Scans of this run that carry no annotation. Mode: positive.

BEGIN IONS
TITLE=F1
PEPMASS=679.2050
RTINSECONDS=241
679.2000 100
69.0460 30
619.3915 9
619.4085 8
619.1753 6
677.0130 5
426.9470 1
408.9127 1
END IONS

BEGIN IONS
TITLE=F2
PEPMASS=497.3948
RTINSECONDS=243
497.3959 100
59.0630 47
283.1748 5
416.9834 4
332.9263 4
184.0706 3
284.1847 2
444.3975 2
415.2830 2
377.0600 2
437.1990 2
350.9458 2
479.3181 1
453.2550 1
437.0019 1
413.2668 1
395.0724 1
185.0791 1
487.0972 1
482.1324 1
256.9614 1
59.0842 1
377.2807 1
376.9600 1
END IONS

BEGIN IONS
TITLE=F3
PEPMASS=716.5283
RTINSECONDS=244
716.5305 100
177.0906 23
503.2839 4
505.0859 2
663.2206 2
415.0309 2
177.1288 2
656.1269 2
681.2026 2
133.0664 1
699.2205 1
699.3881 1
542.0021 1
503.3058 1
431.0733 1
221.1206 1
621.0690 1
699.5076 1
133.0858 1
656.2567 1
309.1833 1
149.0273 1
159.1154 1
656.1539 1
503.0980 1
391.2823 1
656.4081 1
195.0302 1
END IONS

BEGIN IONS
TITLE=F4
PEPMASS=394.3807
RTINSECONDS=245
59.0627 100
151.0285 98
150.0261 74
149.0227 48
394.3773 32
152.0317 27
195.1228 21
377.3258 15
169.0374 14
168.0385 13
232.9837 9
133.0858 7
281.1658 6
282.1689 6
293.0059 6
334.0107 6
229.9249 5
71.0869 5
377.2977 4
311.0176 4
195.0359 4
167.0335 3
58.0766 3
280.1588 3
57.0710 3
148.8866 3
263.1546 3
377.1777 3
END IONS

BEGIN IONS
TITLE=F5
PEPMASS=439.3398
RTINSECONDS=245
439.3448 100
422.3633 86
133.0872 75
256.9606 64
272.9642 50
378.9752 49
240.1502 47
274.9746 42
257.0039 40
398.3132 40
149.0202 37
172.9464 35
279.2360 34
275.0375 33
351.3277 31
214.9537 29
379.0068 29
318.8956 27
298.9471 26
281.2454 25
258.9442 24
239.1574 23
234.9046 23
422.3501 21
359.0264 19
89.0625 19
336.9978 18
217.1122 15
END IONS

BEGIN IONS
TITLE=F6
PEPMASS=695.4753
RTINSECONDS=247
219.1743 100
695.4747 79
580.5381 54
678.4459 49
59.0623 12
660.2147 9
413.2631 7
242.1145 6
460.2799 6
635.3912 6
678.2274 6
404.2223 6
622.3901 5
598.4961 5
678.4766 5
635.1962 5
580.5699 3
429.0845 3
489.1718 3
579.5525 3
433.1342 3
163.1120 2
219.1978 2
203.1416 2
END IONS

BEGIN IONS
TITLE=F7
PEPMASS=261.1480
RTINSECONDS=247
98.9755 100
201.0424 76
158.9972 68
99.9785 43
219.0495 31
159.0273 31
141.0045 27
160.0346 27
177.0392 24
116.9845 21
157.0093 15
160.0036 12
54.9891 11
201.0708 9
140.9886 7
140.0050 7
140.9626 4
71.0866 3
END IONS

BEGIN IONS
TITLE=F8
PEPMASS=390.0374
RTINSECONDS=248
196.0380 100
195.0387 99
372.0659 79
116.9658 41
329.9656 40
149.0235 26
355.0701 22
133.0857 18
117.9713 17
372.0450 15
116.9785 8
END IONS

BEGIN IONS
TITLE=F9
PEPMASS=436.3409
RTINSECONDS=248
436.3389 100
149.0258 73
391.2882 70
167.0385 39
279.1624 30
256.9574 17
278.2098 13
71.0884 9
244.9347 8
57.0722 8
95.0855 5
315.9887 5
195.0361 4
END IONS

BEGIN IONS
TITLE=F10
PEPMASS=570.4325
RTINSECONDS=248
570.4376 100
177.0898 51
371.2173 20
489.4744 12
535.4733 8
517.4725 7
553.4765 6
133.0662 4
490.2586 4
133.0867 4
499.4573 3
283.1788 3
263.2370 3
553.1954 2
535.1839 2
89.0610 2
371.1917 2
177.1207 2
165.1315 2
255.2308 2
553.5225 1
488.2701 1
END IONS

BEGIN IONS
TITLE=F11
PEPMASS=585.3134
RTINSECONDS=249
195.0356 100
585.3105 15
116.9676 10
134.9790 2
END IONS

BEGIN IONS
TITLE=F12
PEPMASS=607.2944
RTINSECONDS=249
413.2654 100
217.0171 52
607.2910 42
301.1414 4
217.1054 3
END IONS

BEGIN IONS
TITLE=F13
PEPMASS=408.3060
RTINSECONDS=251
149.0231 100
391.2841 42
167.0336 14
279.1588 10
71.0868 3
261.1479 3
113.1324 3
57.0723 2
END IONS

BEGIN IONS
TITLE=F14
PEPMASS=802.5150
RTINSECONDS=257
802.5123 100
784.5673 15
785.4818 7
59.0633 6
184.0730 6
680.1433 4
689.1123 3
195.0378 3
784.5966 3
161.0977 3
742.3611 2
742.4120 2
463.1265 2
327.1938 2
601.0502 2
768.4868 2
767.4830 2
563.0560 2
415.0638 2
742.3076 2
414.2689 2
305.1949 1
237.1535 1
475.0190 1
415.0313 1
563.1101 1
355.0726 1
217.0237 1
END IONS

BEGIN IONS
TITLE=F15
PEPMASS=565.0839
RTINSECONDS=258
371.0539 100
195.0350 25
329.0064 16
565.0847 12
310.9947 7
268.9478 4
116.9677 4
353.0402 3
295.0034 2
END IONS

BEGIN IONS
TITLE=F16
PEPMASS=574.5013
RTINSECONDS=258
557.4700 100
437.4337 63
419.4225 42
465.4285 41
539.4591 28
521.4525 17
401.4160 14
574.5081 13
297.2803 8
181.1572 4
307.2928 4
335.3329 3
279.2667 3
521.4185 3
367.3527 3
227.2009 3
141.0196 3
359.2906 3
556.4706 3
195.0333 3
512.2739 3
283.2592 3
149.1310 3
556.3224 2
557.3025 2
217.0190 2
121.1022 2
269.2447 2
END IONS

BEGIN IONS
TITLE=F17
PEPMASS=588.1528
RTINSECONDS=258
477.0509 100
326.9656 73
415.0369 69
493.0831 60
135.0627 48
588.1586 43
481.0788 27
465.0498 23
553.1133 20
403.0316 19
388.9781 16
341.0191 11
571.1297 11
344.9820 10
405.0178 8
406.9896 6
73.0479 6
386.9960 6
197.0791 6
328.9521 5
433.0525 5
477.0993 4
394.0742 4
75.0254 3
END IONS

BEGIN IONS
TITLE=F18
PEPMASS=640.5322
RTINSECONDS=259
640.5333 100
623.4991 14
445.1151 14
447.4210 9
355.0679 9
341.0226 8
161.0955 8
623.4478 7
429.0851 7
431.0846 7
623.1888 6
359.0270 5
605.2128 5
371.2249 4
373.0769 4
89.0605 3
605.1680 3
623.5282 3
604.4296 3
343.0112 3
623.3157 2
195.0335 2
175.1114 2
185.1538 2
281.0506 2
638.4839 2
266.9973 2
133.0858 2
END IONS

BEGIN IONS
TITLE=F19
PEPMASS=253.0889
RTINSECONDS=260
195.0359 100
116.9681 71
59.0628 34
253.0866 8
134.9788 6
88.9373 3
114.9518 3
152.9887 2
END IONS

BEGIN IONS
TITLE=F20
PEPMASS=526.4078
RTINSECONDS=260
177.0896 100
327.1989 28
509.3992 25
327.1798 16
133.0840 11
133.0651 10
415.0265 6
403.0189 6
405.9464 5
89.0587 5
333.8671 5
417.0344 4
405.9240 4
268.0557 2
END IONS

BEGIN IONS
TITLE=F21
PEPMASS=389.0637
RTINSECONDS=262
195.0358 100
116.9685 29
371.0556 20
389.0653 10
134.9801 4
152.9891 3
END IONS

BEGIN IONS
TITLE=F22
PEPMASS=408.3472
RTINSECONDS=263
149.0232 100
391.2839 45
279.1620 24
167.0692 19
335.2605 13
107.0512 11
149.0637 10
71.0891 9
167.0325 7
251.0433 5
225.0438 5
391.3285 5
133.0876 5
149.0528 4
283.0492 4
261.1453 4
121.0289 4
195.1137 3
89.0586 3
195.1261 3
57.0700 2
END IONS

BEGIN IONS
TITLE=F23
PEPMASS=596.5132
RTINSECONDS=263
596.5090 100
561.4846 88
579.4922 80
543.4794 59
477.3949 30
525.4647 16
515.4748 16
533.4999 10
561.4391 8
579.4598 8
281.2498 7
515.4979 6
207.0977 5
402.2120 5
543.5154 5
536.2631 4
141.1276 4
177.1108 4
133.0860 3
89.0607 3
497.4674 3
293.2508 3
225.1098 3
263.2276 3
209.1542 3
327.2063 3
561.4142 3
299.2595 3
END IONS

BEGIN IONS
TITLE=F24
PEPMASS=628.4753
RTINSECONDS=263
371.1010 100
355.0701 92
628.4778 92
445.1188 39
177.0902 37
281.0522 28
223.0637 25
341.0160 22
593.1599 21
429.0874 16
267.0002 16
611.4326 13
415.0384 8
297.0832 8
285.0102 7
485.3448 6
359.0259 6
611.4919 5
431.0697 4
207.0286 4
299.0649 4
73.0486 4
611.1937 4
521.1574 3
415.2310 3
197.2268 3
355.2247 3
503.1065 3
END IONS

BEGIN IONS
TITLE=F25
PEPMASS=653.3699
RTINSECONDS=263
653.3704 100
616.1924 12
616.1611 11
542.0667 8
135.0653 7
59.0625 6
353.1828 6
618.2018 6
328.9650 6
136.0677 5
390.9811 3
346.9906 3
590.8838 2
329.9756 1
END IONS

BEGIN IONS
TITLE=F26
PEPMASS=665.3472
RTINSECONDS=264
665.3414 100
411.1849 33
237.1642 23
648.2285 18
492.0629 15
603.4321 13
630.1918 9
119.0834 7
59.0681 7
119.0951 6
59.0584 3
END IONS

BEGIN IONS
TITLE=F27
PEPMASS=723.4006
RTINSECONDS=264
723.4060 100
550.0215 33
612.0382 15
628.0638 9
460.9545 7
461.9526 7
663.3643 7
59.0628 5
549.0193 5
549.9901 4
706.3835 3
135.0620 3
603.4009 3
706.1181 2
461.9898 2
73.0502 2
217.0144 2
611.0414 1
461.9307 1
461.9731 1
523.9722 1
END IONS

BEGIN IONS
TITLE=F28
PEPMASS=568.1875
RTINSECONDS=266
371.1040 100
568.1907 52
355.0698 51
519.1346 45
503.1056 27
519.1618 17
223.0630 17
326.9695 14
237.0845 13
281.0608 13
281.0465 12
415.0338 4
400.9944 4
343.0151 3
END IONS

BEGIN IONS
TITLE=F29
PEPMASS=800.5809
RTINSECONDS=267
782.5678 100
800.5745 49
184.0724 20
END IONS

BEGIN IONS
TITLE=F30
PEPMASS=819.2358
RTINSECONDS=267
819.2404 100
59.0619 8
184.0736 5
800.5876 4
670.9358 2
757.0671 2
738.5002 2
401.2092 1
816.6130 1
802.2466 1
775.3142 1
695.0790 1
END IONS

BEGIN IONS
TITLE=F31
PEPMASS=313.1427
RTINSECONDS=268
149.0232 100
91.0550 67
205.0845 37
313.1454 31
91.0673 10
65.0418 8
128.9581 7
205.7778 7
91.0991 5
194.9117 2
END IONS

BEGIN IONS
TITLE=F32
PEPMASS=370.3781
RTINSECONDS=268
59.0628 100
370.3756 36
312.3177 16
335.3279 12
353.3396 9
335.2950 9
93.0683 3
END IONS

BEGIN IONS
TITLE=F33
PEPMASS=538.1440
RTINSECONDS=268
223.0639 100
281.0521 76
207.0318 32
299.0621 31
521.1197 30
225.0432 20
538.1448 19
297.0822 10
503.1081 8
209.0113 4
415.0343 3
END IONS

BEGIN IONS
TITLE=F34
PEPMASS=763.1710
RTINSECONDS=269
763.1727 100
184.0751 14
59.0642 11
728.1840 6
643.0386 6
580.1276 6
506.0896 5
425.4015 3
371.1010 3
297.0819 3
END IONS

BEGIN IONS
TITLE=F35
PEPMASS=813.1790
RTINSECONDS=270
813.1844 100
59.0625 21
195.0349 17
535.9591 16
475.2910 9
461.9585 7
794.5829 5
700.1083 5
695.5264 5
619.1768 4
363.1778 3
618.0062 2
184.0627 1
END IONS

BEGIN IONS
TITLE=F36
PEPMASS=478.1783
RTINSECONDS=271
371.1011 100
355.0679 68
281.0491 62
223.0623 33
478.1778 32
297.0832 26
266.9989 22
207.0302 17
221.0832 15
299.0640 13
225.0428 7
285.0128 7
209.0145 6
265.0201 4
73.0470 3
461.1681 3
239.0981 3
268.9818 2
END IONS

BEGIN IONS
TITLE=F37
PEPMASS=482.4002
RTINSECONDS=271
177.0913 100
482.4020 72
283.1721 44
133.0668 24
283.1533 20
465.3908 14
422.3290 14
465.3615 13
133.0862 12
375.1101 11
89.0604 10
301.0588 6
281.0554 6
268.9864 6
422.2485 5
359.0760 4
225.0564 4
223.0781 4
380.3178 4
209.0311 4
362.3266 4
359.0993 4
299.0760 3
283.0560 3
465.1210 3
375.0859 2
357.0523 2
END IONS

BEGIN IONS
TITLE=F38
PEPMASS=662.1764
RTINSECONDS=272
400.9826 100
489.0536 97
662.1759 29
477.0519 20
551.0691 15
539.0668 8
555.0975 8
418.9975 8
324.3257 7
343.0649 7
135.0635 5
567.0973 4
326.9645 4
384.9540 3
359.1029 3
388.9778 3
147.0661 3
463.0008 2
END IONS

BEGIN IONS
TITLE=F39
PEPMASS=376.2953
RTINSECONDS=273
376.2940 100
374.2750 16
267.2741 7
315.9822 5
206.2050 3
121.0978 2
256.9616 2
341.3054 1
END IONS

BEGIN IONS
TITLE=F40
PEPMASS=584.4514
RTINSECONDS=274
584.4577 100
177.0899 48
567.4265 15
371.2190 13
195.0299 12
372.0556 12
389.0790 7
371.1913 6
567.4836 4
133.0674 4
247.0046 4
540.3369 3
477.0122 3
475.0046 3
371.0518 2
135.9877 1
415.3303 1
360.3041 1
END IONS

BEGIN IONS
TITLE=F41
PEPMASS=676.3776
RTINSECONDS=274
338.3416 100
339.3441 20
321.3149 14
303.3041 7
616.1766 5
END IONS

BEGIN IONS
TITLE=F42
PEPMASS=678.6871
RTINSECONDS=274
339.3448 100
340.3480 98
678.6836 73
341.3503 34
338.3414 33
323.3232 11
322.3152 10
341.0936 9
304.3078 9
305.3127 6
324.3247 4
306.3165 3
303.3028 3
321.3149 3
618.1880 2
END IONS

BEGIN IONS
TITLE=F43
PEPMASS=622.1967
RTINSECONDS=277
605.1712 100
605.3156 97
429.0891 46
341.0175 43
622.2000 42
589.1410 12
359.0262 10
324.9849 5
399.1498 4
207.0307 3
223.0597 3
281.0495 3
383.1187 3
END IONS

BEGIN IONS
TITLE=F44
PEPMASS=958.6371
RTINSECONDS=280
621.3093 100
958.6450 100
338.3416 12
END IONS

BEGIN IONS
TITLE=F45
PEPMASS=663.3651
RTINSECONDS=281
663.3664 100
490.0562 90
401.9834 73
400.9853 44
478.0481 35
552.0729 30
489.0560 24
540.0636 22
568.1060 22
184.0741 21
556.0969 20
628.1358 14
646.1673 12
568.0883 11
605.3064 10
135.0604 10
605.3292 9
59.0646 8
539.0797 7
477.0561 7
326.9696 6
477.0272 6
490.0826 5
136.0623 5
420.0041 4
185.0786 4
327.9745 4
463.9966 4
END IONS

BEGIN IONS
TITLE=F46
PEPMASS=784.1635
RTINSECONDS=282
611.0388 100
784.1598 39
460.9524 30
522.9649 24
135.0632 10
599.0330 10
673.0485 9
689.0782 8
677.0777 7
767.1359 6
673.0719 4
749.1008 4
629.0468 2
749.1365 2
584.9803 2
689.1108 2
END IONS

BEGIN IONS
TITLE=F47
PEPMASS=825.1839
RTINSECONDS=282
806.5669 100
825.1830 34
184.0732 33
807.5773 16
59.0633 6
185.0767 3
END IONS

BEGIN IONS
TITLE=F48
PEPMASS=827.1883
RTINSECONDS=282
808.5833 100
827.1917 60
184.0723 23
59.0633 16
809.6041 8
809.5809 7
185.0767 6
767.2210 4
633.1792 4
338.3360 3
489.3686 3
767.1604 3
344.0084 3
335.1802 2
END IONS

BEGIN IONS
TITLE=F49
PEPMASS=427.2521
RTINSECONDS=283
427.2507 100
179.0022 21
247.0650 17
164.9842 17
194.9974 13
180.9805 10
261.0863 6
196.9929 4
265.0659 3
263.0546 3
258.9301 3
344.9820 2
265.0854 2
277.0923 1
198.9857 1
END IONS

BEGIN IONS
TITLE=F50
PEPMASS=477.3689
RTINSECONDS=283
417.1585 100
335.1771 72
361.0965 54
279.1138 41
271.2056 27
223.0514 24
305.0328 22
215.1424 16
243.1740 6
213.1633 6
159.0799 4
193.0418 3
147.1165 3
57.0725 3
297.1262 3
205.0413 3
241.0619 3
147.0195 2
435.1685 2
281.1290 2
END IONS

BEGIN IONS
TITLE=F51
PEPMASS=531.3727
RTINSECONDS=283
531.3701 100
59.0623 16
293.0975 7
237.0864 4
367.1185 4
249.0698 3
119.0967 2
END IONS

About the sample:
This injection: run type: pooled QC; method: positive ion mode
Project: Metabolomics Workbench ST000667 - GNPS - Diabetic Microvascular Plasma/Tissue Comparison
